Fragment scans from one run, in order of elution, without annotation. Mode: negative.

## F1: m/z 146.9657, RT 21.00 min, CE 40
strong (>30%): 61.9882
medium (5-30%): 85.0287 88.9487 129.0191

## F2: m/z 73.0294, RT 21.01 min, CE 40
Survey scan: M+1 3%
strong (>30%): 73.0294
weak (<5%): 72.9927

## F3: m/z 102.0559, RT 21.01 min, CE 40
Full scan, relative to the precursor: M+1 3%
strong (>30%): 73.0293 102.0556
medium (5-30%): 61.9881

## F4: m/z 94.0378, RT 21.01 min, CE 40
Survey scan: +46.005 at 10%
strong (>30%): 76.9699 94.0377
medium (5-30%): 66.0347
weak (<5%): 53.8920 74.0109

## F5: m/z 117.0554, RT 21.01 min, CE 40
strong (>30%): 99.9257
weak (<5%): 100.9257

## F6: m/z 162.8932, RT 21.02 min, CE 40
strong (>30%): 116.9206 162.8933
medium (5-30%): 145.8904
weak (<5%): 61.9880 89.0427 115.9205 117.9187 119.0501 121.0517 147.0302

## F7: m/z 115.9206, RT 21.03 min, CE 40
strong (>30%): 99.9256
medium (5-30%): 115.9205

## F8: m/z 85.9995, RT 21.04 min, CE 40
strong (>30%): 85.9995
weak (<5%): 72.9142

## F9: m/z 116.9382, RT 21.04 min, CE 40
strong (>30%): 99.9257

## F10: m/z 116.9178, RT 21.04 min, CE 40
strong (>30%): 99.9256

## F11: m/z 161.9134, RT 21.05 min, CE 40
strong (>30%): 115.9205
medium (5-30%): 161.9136

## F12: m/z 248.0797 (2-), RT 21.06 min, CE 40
strong (>30%): 184.0016 248.0801
medium (5-30%): 79.9573 176.9935 184.5041 191.0086
weak (<5%): 57.4346 61.9880 68.6227 93.4129 97.5732 140.2108 175.8419 200.5004

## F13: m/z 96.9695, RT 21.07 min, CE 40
strong (>30%): 78.9589
medium (5-30%): 96.9695

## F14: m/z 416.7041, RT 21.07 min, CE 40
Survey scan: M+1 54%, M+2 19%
strong (>30%): 116.9284 199.8510 216.8536
weak (<5%): 216.8290 216.8781

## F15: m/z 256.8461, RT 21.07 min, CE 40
strong (>30%): 116.9284
medium (5-30%): 99.9257
weak (<5%): 156.8950

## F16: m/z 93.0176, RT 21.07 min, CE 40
strong (>30%): 65.0396 73.0114 74.9906 76.9875

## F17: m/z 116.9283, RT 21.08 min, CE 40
strong (>30%): 100.9258

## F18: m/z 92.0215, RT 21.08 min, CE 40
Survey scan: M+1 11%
strong (>30%): 75.9901
medium (5-30%): 59.9670 60.9665 65.0143 74.9906 75.9942 92.0211
weak (<5%): 50.0032 76.9871

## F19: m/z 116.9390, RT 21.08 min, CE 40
strong (>30%): 99.9257

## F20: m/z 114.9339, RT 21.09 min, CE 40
strong (>30%): 114.9339
medium (5-30%): 71.0500 97.9311
weak (<5%): 54.9900

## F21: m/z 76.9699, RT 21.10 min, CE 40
strong (>30%): 76.9699
weak (<5%): 59.9670 59.9851 61.9640

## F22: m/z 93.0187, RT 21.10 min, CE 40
strong (>30%): 65.0394 73.0115 74.9906 76.9876

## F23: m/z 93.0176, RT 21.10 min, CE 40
strong (>30%): 65.0394 73.0114 74.9907 76.9874

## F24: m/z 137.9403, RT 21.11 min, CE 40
strong (>30%): 108.0215
medium (5-30%): 111.9373 137.9403
weak (<5%): 80.0265 91.0186 115.9207

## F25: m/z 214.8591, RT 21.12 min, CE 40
strong (>30%): 114.9339 116.9283 197.8565 214.8593
weak (<5%): 97.9314 99.9255

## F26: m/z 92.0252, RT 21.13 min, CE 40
strong (>30%): 75.9901
medium (5-30%): 59.9671 60.9666 65.0144 74.9906 75.9943 92.0215 92.0264

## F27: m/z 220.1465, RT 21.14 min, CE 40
strong (>30%): 220.1472
medium (5-30%): 148.0533 205.1232
weak (<5%): 55.0363 55.0441 55.0468 116.9284 117.9288 118.9261 125.0789 134.0693 187.8541 202.8519

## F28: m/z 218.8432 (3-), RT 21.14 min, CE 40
strong (>30%): 116.9285 186.8535 201.8497 204.8642
medium (5-30%): 54.7929 54.7962 117.9289 118.9176 118.9267 133.0655

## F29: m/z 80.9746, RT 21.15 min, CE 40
strong (>30%): 78.9590 80.9745
medium (5-30%): 62.9639

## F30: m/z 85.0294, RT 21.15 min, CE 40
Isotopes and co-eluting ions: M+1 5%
strong (>30%): 85.0294
medium (5-30%): 85.0041

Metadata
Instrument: Thermo Q Exactive HF-X Orbitrap
Run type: pooled QC
Method: data-dependent MS/MS, negative mode
This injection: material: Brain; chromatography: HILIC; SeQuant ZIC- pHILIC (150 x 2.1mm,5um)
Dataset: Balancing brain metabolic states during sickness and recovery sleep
